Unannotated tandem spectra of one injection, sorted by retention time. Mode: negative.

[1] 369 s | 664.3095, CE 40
peak_list = {339.3266: 100.00, 664.3093: 43.75, 301.7794: 4.95}

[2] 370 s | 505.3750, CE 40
peak_list = {59.0125: 100.00, 301.7897: 21.04, 445.3530: 10.60, 336.8102: 2.65, 168.1169: 2.46, 384.3340: 2.37}

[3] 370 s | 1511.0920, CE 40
peak_list = {767.5419: 100.00, 766.5399: 89.70, 303.2326: 88.57, 281.2480: 76.95, 283.2643: 64.55, 742.5432: 31.62, 743.5391: 30.25, 304.2373: 27.03, 301.7900: 25.24, 282.2528: 18.01, 140.0110: 12.57, 284.2669: 11.59, 303.2694: 7.58, 621.0488: 6.70}

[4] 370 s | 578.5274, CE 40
peak_list = {301.7996: 100.00, 86.0218: 99.95, 270.7001: 86.23, 311.2056: 69.43, 283.7037: 68.70, 82.0704: 58.74}

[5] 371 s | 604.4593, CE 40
peak_list = {301.8105: 100.00, 301.7686: 68.26, 450.1263: 37.87, 373.2927: 34.11, 93.9950: 32.45, 60.9737: 30.22}

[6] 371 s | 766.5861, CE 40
peak_list = {303.2327: 100.00, 283.2638: 47.92, 78.9577: 15.08, 480.3087: 8.53, 255.2319: 7.10, 140.0106: 6.70, 256.2362: 6.13, 706.5664: 5.69, 259.2427: 5.12, 196.0371: 3.86, 305.2485: 3.50, 59.0126: 2.96, 283.2988: 2.73, 122.0001: 2.42}

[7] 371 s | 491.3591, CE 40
peak_list = {301.7936: 100.00, 367.2647: 72.31, 94.9725: 72.22, 236.9902: 64.21, 62.9041: 64.11, 98.0563: 62.89, 158.0436: 58.35, 60.0921: 57.28}

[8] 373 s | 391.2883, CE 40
peak_list = {59.0125: 100.00, 301.7889: 4.98, 306.3422: 3.46, 147.1197: 2.97, 165.8257: 2.87}

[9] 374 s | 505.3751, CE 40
peak_list = {59.0125: 100.00, 445.3545: 5.26, 301.7762: 4.88, 301.8105: 4.36, 91.9344: 2.64, 161.9888: 2.03}

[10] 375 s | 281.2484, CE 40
peak_list = {281.2484: 100.00, 70.3106: 1.05}

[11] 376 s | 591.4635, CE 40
peak_list = {301.8009: 100.00, 72.8848: 89.36, 73.2666: 82.32, 102.9373: 80.76, 77.5300: 76.32, 51.5210: 68.65}

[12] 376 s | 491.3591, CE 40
peak_list = {301.7707: 100.00, 301.8125: 99.90, 356.0838: 44.87, 114.0131: 38.33, 80.8856: 34.03}

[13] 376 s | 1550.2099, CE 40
peak_list = {730.5765: 100.00, 281.2485: 87.30, 731.5788: 83.74, 255.2325: 46.31, 282.2517: 22.02, 301.7917: 11.07, 256.2355: 9.19, 466.3332: 4.51, 253.2177: 3.74, 804.6146: 3.30, 492.3464: 3.22, 467.3300: 3.09, 168.0432: 2.73, 226.3494: 2.47}

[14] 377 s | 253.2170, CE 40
peak_list = {253.2170: 100.00, 157.9648: 1.58}

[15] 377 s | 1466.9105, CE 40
peak_list = {290.0872: 100.00, 301.7983: 75.00, 724.5283: 72.41, 1176.8199: 56.49, 742.5406: 47.44, 112.0394: 39.11, 305.2463: 37.65, 1255.8014: 34.74, 1458.5575: 33.50, 260.9599: 32.10, 163.1131: 31.37, 931.6194: 30.37, 163.0998: 30.20, 142.0487: 28.15}

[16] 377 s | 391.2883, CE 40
peak_list = {59.0125: 100.00, 301.7961: 15.64, 241.0353: 3.22}

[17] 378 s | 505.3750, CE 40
peak_list = {59.0125: 100.00, 445.3549: 9.23, 301.7780: 7.84, 223.0822: 2.11, 271.7550: 2.09}

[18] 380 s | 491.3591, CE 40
peak_list = {301.7903: 100.00, 429.3909: 20.69, 319.9349: 19.40, 459.1902: 18.60}

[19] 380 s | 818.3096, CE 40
peak_list = {59.0125: 100.00, 281.2483: 18.20, 758.5917: 16.55, 282.2523: 13.09, 283.2590: 11.13, 78.9580: 8.33, 301.7938: 5.21, 355.2619: 4.75, 355.6805: 3.14, 293.8477: 3.11}

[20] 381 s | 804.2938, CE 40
peak_list = {281.2485: 100.00, 730.5765: 76.61, 59.0125: 36.38, 255.2330: 29.00, 253.2175: 22.71, 78.9578: 17.76, 466.3306: 7.20, 301.7900: 3.16, 168.0422: 2.31, 377.2444: 2.29, 448.3188: 2.04}

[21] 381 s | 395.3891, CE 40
peak_list = {395.3887: 100.00, 301.8025: 6.59, 153.8456: 1.50, 159.1694: 1.41, 157.8771: 1.28, 236.9856: 1.27, 166.9434: 1.26, 106.9374: 1.21}

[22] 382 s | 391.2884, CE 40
peak_list = {59.0125: 100.00, 301.7792: 3.23, 293.7176: 2.65, 63.0895: 2.54, 184.8125: 2.44, 312.2995: 2.44, 246.9672: 2.41, 57.8895: 2.35}

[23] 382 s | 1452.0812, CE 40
peak_list = {281.2483: 100.00, 751.5482: 70.41, 750.5451: 67.58, 303.2325: 59.86, 700.5280: 42.94, 701.5347: 42.80, 282.2540: 23.11, 304.2360: 21.66, 464.3141: 9.44, 196.0368: 7.64, 301.7730: 6.62, 301.8130: 6.56, 253.2175: 6.38, 267.2678: 5.68}

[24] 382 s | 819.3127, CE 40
peak_list = {59.0125: 100.00, 301.7924: 10.24, 124.9820: 6.50, 107.4486: 5.56}

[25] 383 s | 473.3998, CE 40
peak_list = {473.3996: 100.00, 301.7992: 30.08}

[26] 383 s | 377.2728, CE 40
peak_list = {261.2643: 100.00, 116.9748: 93.85, 206.2341: 93.75, 133.0870: 87.99}

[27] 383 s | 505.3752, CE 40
peak_list = {59.0125: 100.00, 445.3526: 6.70, 301.7834: 5.31, 331.2668: 2.74}

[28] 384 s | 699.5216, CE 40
peak_list = {59.0125: 100.00, 301.7878: 10.48, 627.3101: 7.31, 419.0364: 6.65, 443.4170: 6.23}

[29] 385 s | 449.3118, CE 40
peak_list = {301.7932: 100.00, 199.0721: 73.54, 69.9525: 56.25, 95.9452: 54.49}

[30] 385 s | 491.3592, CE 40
peak_list = {301.7813: 100.00, 301.8211: 37.38, 486.0193: 20.91, 103.0636: 18.64}

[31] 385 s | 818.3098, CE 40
peak_list = {59.0125: 100.00, 78.9579: 36.06, 744.5955: 15.97, 281.2464: 12.27, 269.2484: 10.35, 303.2306: 8.05, 758.5995: 7.74, 354.8939: 6.79, 61.9870: 6.71, 168.0414: 6.51, 301.8087: 6.06, 308.2699: 5.25, 70.0420: 5.13, 520.8484: 5.07}

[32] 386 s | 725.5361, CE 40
peak_list = {59.0125: 100.00, 689.2329: 11.13, 136.8781: 9.27, 337.3544: 9.00, 116.0548: 8.60, 708.9424: 8.54, 338.2736: 8.27, 89.9224: 8.00}

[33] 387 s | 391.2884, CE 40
peak_list = {59.0125: 100.00, 301.8091: 9.03, 301.7675: 4.80, 67.9368: 2.58, 180.1148: 2.49, 51.0104: 2.43}

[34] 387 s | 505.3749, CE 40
peak_list = {59.0125: 100.00, 301.7939: 9.19, 445.3530: 7.48}

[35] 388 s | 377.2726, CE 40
peak_list = {301.8082: 100.00, 50.8315: 75.34, 58.7263: 72.80, 71.6906: 72.31, 184.3662: 72.12, 81.3443: 71.39, 131.9537: 69.97, 88.4204: 69.19, 85.3076: 66.55, 125.0823: 66.55}

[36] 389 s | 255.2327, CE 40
peak_list = {255.2326: 100.00, 255.1995: 1.61}

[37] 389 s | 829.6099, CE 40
peak_list = {78.9577: 100.00, 769.6194: 57.28, 281.2485: 45.97, 283.2640: 22.73, 59.0125: 18.64, 255.2323: 18.30, 168.0415: 17.90, 772.5878: 15.66, 61.9872: 9.55, 159.8198: 9.38}

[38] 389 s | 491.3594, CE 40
peak_list = {301.7705: 100.00, 301.8125: 80.62, 58.9375: 33.33, 106.9618: 33.18, 83.0821: 32.20, 86.0216: 31.08, 51.9320: 28.69}

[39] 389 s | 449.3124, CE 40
peak_list = {301.7881: 100.00, 258.7442: 48.93, 100.4617: 48.41, 117.7093: 48.02, 85.8731: 47.66, 81.1557: 41.58}

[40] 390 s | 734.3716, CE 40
peak_list = {301.7702: 100.00, 301.8123: 84.57, 555.3627: 48.32, 689.8215: 39.33, 383.3480: 37.40, 137.1733: 34.57, 160.8501: 34.18, 156.0280: 33.18}

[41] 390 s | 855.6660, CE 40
peak_list = {78.9577: 100.00, 795.6389: 46.39, 168.0424: 21.15, 781.5915: 7.84, 305.2490: 6.22, 306.2498: 3.95, 301.7895: 3.26, 798.6027: 3.09, 451.0455: 2.74}

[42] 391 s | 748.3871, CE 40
peak_list = {59.0125: 100.00, 301.7939: 67.48, 132.8949: 15.56, 256.8461: 14.84, 594.5326: 14.54, 262.1521: 14.23, 186.0864: 13.12, 211.1416: 12.51, 140.0885: 11.82}

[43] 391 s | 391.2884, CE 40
peak_list = {59.0125: 100.00, 301.7895: 16.13, 274.0477: 3.41, 259.1641: 3.37, 178.0962: 3.29, 282.8598: 2.83, 292.2901: 2.81}

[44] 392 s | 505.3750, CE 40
peak_list = {59.0126: 100.00, 445.3520: 6.70, 301.7779: 3.68, 215.8755: 2.44, 408.4933: 2.33, 302.9927: 2.15}

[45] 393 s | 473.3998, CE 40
peak_list = {473.3980: 100.00, 301.7865: 8.57}

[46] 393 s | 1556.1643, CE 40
peak_list = {305.2484: 100.00, 768.5547: 88.23, 769.5598: 87.26, 283.2642: 51.22, 306.2513: 29.61, 284.2680: 12.15, 140.0109: 7.20, 480.3087: 5.65, 301.7729: 4.24, 301.8055: 3.85, 196.0375: 3.02, 960.9587: 2.89}

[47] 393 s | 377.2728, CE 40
peak_list = {301.8006: 100.00, 119.9723: 62.65, 204.9390: 62.65, 244.1824: 58.15, 180.1355: 55.13, 60.0597: 51.61}

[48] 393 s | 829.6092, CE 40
peak_list = {281.2483: 100.00, 78.9579: 46.48, 283.2642: 39.31, 772.5872: 37.35, 769.6200: 16.65, 168.0420: 9.18, 279.2334: 6.35, 162.8873: 4.61, 301.7972: 4.49, 508.3353: 4.21, 255.2325: 4.17, 188.9565: 3.76}

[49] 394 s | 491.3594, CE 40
peak_list = {301.8055: 100.00, 173.9656: 40.06, 455.0820: 38.89, 82.9325: 34.81}

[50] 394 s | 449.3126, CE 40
peak_list = {301.7926: 100.00, 287.8332: 67.68, 60.0530: 64.50, 291.3551: 58.01, 140.0705: 52.54, 85.0713: 52.10}

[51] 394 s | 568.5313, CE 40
peak_list = {301.7958: 100.00, 215.2141: 40.41, 467.9141: 31.15, 488.2685: 27.98, 384.2729: 26.37, 153.1119: 24.06}

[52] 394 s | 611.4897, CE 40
peak_list = {301.8050: 100.00, 301.7712: 73.39, 151.0728: 46.48, 117.0333: 41.77, 467.4761: 40.60, 296.7669: 39.87}

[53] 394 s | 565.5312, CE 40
peak_list = {77.8256: 100.00, 157.8267: 99.80, 175.6160: 97.95, 86.7904: 92.53, 333.4050: 92.48, 153.4830: 92.43, 160.7859: 90.67, 169.2261: 87.50, 125.0509: 85.89, 58.7916: 84.28, 107.2394: 84.03, 119.3766: 79.98}

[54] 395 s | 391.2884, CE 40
peak_list = {59.0125: 100.00, 301.7784: 11.69, 301.8190: 5.96, 331.2682: 3.85, 314.8756: 2.88, 62.9749: 2.31}

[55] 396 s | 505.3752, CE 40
peak_list = {59.0125: 100.00, 445.3539: 8.82, 301.8103: 4.15, 301.7741: 3.63, 244.7935: 2.23, 134.0146: 2.07}

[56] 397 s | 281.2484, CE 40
peak_list = {281.2483: 100.00, 114.0908: 0.55}

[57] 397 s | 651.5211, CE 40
peak_list = {59.0125: 100.00, 155.9587: 5.32, 86.8645: 4.96, 301.7801: 4.94, 83.9925: 4.35}

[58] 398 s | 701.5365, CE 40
peak_list = {59.0125: 100.00, 282.2527: 11.77, 281.2488: 9.88, 253.2178: 7.17, 301.7858: 7.01, 78.9583: 6.76, 418.7159: 5.46, 701.5323: 4.82, 663.8231: 4.65, 654.3641: 4.39, 312.0275: 4.39, 553.3708: 4.16, 354.1378: 4.15, 58.0089: 3.59}

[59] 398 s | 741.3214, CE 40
peak_list = {61.9870: 100.00, 301.7812: 9.68, 309.3169: 3.87, 222.1026: 3.56, 52.0459: 3.48, 570.4634: 3.46, 191.7978: 3.37, 118.9634: 3.12}

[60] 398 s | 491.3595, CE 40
peak_list = {301.7898: 100.00, 414.7981: 54.25, 127.9663: 50.93, 115.1191: 50.49, 253.1543: 47.41, 285.1378: 46.24, 54.9776: 41.02}

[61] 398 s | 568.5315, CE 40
peak_list = {301.7918: 100.00, 535.1392: 20.47, 389.2955: 20.30, 359.8333: 19.89, 194.0262: 19.35, 101.9449: 18.75, 228.0417: 17.49}

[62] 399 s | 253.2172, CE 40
peak_list = {253.2169: 100.00, 56.9356: 1.40}

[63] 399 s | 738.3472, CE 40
peak_list = {59.0125: 100.00, 301.8003: 15.23, 291.2329: 10.13, 686.1003: 5.16, 367.6624: 4.72, 267.1853: 4.35, 135.9933: 4.09, 54.0362: 4.00, 167.1266: 3.75}

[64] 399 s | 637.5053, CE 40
peak_list = {505.3231: 100.00, 507.9249: 85.30, 301.7736: 74.32, 183.1945: 63.48, 172.1395: 62.40, 184.1913: 60.25, 312.0792: 59.23}

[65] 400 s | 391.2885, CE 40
peak_list = {59.0126: 100.00, 301.7781: 10.72, 331.2670: 2.19, 207.1545: 2.09}

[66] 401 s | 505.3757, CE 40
peak_list = {59.0125: 100.00, 301.7909: 15.28, 445.3550: 6.79, 396.4477: 3.26, 63.8897: 2.56, 169.0096: 2.54}

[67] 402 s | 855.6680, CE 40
peak_list = {78.9579: 100.00, 795.6373: 49.49, 168.0421: 29.00, 305.2494: 15.14, 306.2531: 11.47, 301.8014: 10.17, 781.5977: 8.19, 215.8030: 5.93, 552.1275: 4.17}

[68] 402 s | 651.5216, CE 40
peak_list = {59.0126: 100.00, 301.7803: 6.54, 464.1819: 2.86, 185.8774: 2.20, 183.8033: 2.05, 245.8669: 2.03}

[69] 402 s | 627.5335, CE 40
peak_list = {61.9871: 100.00, 59.0126: 7.35, 301.7917: 6.68, 73.0477: 3.96, 125.0719: 3.12}

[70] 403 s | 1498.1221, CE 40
peak_list = {752.5613: 100.00, 281.2484: 89.11, 744.5555: 75.24, 333.2798: 56.74, 283.2642: 28.20, 305.2485: 22.66, 140.0110: 6.65, 436.2831: 4.84, 1478.9297: 3.81, 301.7852: 3.81, 999.7803: 3.77, 473.6672: 3.20, 143.1347: 2.93, 254.7926: 2.73}

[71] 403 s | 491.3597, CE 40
peak_list = {301.8055: 100.00, 318.7097: 34.40, 192.7344: 32.42, 68.2444: 30.83, 121.2450: 28.69, 124.1491: 27.76}

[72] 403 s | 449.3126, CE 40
peak_list = {301.7723: 100.00, 301.8136: 75.39, 246.7504: 47.41, 267.9405: 36.21, 115.1576: 33.45, 80.0705: 32.42}

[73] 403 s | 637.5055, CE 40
peak_list = {301.7729: 100.00, 505.3238: 56.64, 301.8152: 47.75, 494.7893: 36.35, 545.2669: 31.96, 78.0524: 30.62, 99.0690: 30.00, 310.0245: 29.49}

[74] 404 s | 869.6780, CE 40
peak_list = {78.9578: 100.00, 795.6403: 47.68, 168.0415: 21.98, 301.7805: 5.27, 645.6609: 3.47, 729.5232: 3.35, 851.1823: 3.32, 260.2114: 3.16, 162.9055: 3.06, 301.8126: 2.99, 180.2115: 2.87, 71.8980: 2.83}

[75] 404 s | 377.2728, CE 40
peak_list = {301.7909: 100.00, 318.2119: 21.81, 283.8502: 21.03, 218.0096: 19.74}

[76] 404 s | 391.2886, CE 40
peak_list = {59.0126: 100.00, 301.7798: 12.89, 315.8695: 2.92, 54.0364: 2.54}

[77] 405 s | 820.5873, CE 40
peak_list = {303.2322: 100.00, 337.3111: 49.15, 301.7846: 23.07, 78.9580: 22.97, 820.5859: 15.73, 614.2758: 12.82, 162.1825: 11.69, 101.8933: 10.05, 149.0349: 9.25}

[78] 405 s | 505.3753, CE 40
peak_list = {59.0125: 100.00, 445.3551: 8.36, 301.8085: 6.11, 301.7668: 2.61, 331.2702: 2.29}

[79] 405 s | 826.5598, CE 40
peak_list = {281.2486: 100.00, 59.0124: 43.90, 283.2635: 39.84, 744.5574: 28.15, 301.7733: 17.57, 78.9579: 17.29, 301.8132: 12.46, 404.3847: 8.92, 280.0112: 8.14, 343.3914: 8.13, 150.9075: 7.93}

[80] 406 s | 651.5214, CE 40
peak_list = {59.0126: 100.00, 301.7807: 13.39, 91.0497: 3.56, 646.2654: 3.50}

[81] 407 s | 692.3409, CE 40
peak_list = {367.3579: 100.00, 692.3400: 46.36, 76.9259: 2.21, 301.7899: 2.04}

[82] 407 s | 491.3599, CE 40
peak_list = {301.7878: 100.00, 343.1786: 39.04, 110.9405: 37.23, 168.1993: 36.72, 80.0655: 36.52, 52.9923: 32.57}

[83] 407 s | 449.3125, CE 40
peak_list = {301.7713: 100.00, 301.8130: 71.83, 193.8351: 35.79, 124.9897: 34.30}

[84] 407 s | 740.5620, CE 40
peak_list = {321.2813: 100.00, 740.5594: 59.18, 281.2499: 52.73, 307.2659: 40.04, 295.2650: 35.42, 78.9581: 34.20, 301.7984: 22.06, 532.0093: 17.63, 293.2504: 15.91, 110.9506: 14.31, 189.1323: 13.68, 386.2040: 12.99, 59.9902: 12.40}

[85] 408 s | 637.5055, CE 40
peak_list = {301.7713: 100.00, 505.3202: 92.58, 301.8124: 78.17, 438.0248: 37.55, 378.2431: 35.84, 100.0656: 35.77, 155.8906: 33.74, 81.9407: 33.33, 190.9879: 32.98, 64.0709: 31.54, 151.0927: 31.52}

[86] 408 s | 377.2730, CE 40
peak_list = {301.7996: 100.00, 74.1298: 20.09, 76.2532: 19.91, 54.8819: 19.60, 114.5815: 19.40, 327.3605: 19.34, 59.1909: 18.69, 251.9219: 18.05}

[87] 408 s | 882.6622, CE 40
peak_list = {808.6199: 100.00, 331.2645: 94.29, 301.7793: 54.93, 78.9580: 50.24, 359.2937: 46.31, 280.2051: 27.83, 742.8166: 26.68}

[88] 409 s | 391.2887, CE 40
peak_list = {59.0125: 100.00, 301.7981: 9.14, 224.9548: 2.05, 262.7062: 2.03}

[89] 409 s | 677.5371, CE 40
peak_list = {59.0125: 100.00, 301.8018: 18.57, 272.9063: 11.49, 85.8717: 11.25, 66.0755: 10.33, 508.4323: 9.63, 272.2721: 9.57, 60.9967: 8.39}

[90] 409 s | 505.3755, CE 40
peak_list = {59.0125: 100.00, 445.3538: 9.44, 301.7902: 3.43, 331.2679: 2.37, 114.9069: 2.35, 129.9756: 2.22, 262.2007: 2.20, 102.9750: 2.02}

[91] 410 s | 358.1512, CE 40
peak_list = {59.0125: 100.00, 184.0428: 51.12, 298.1309: 41.14, 301.7717: 25.27, 301.8099: 24.94, 166.0331: 17.70}

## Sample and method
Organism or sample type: Homo sapiens; Rickettsia parkeri
Instrument: Thermo Q Exactive HF hybrid Orbitrap
Sample: material: A549 cells; time: 4 days; treatment: Rickettsia parkeri infection; strain: A549
Project: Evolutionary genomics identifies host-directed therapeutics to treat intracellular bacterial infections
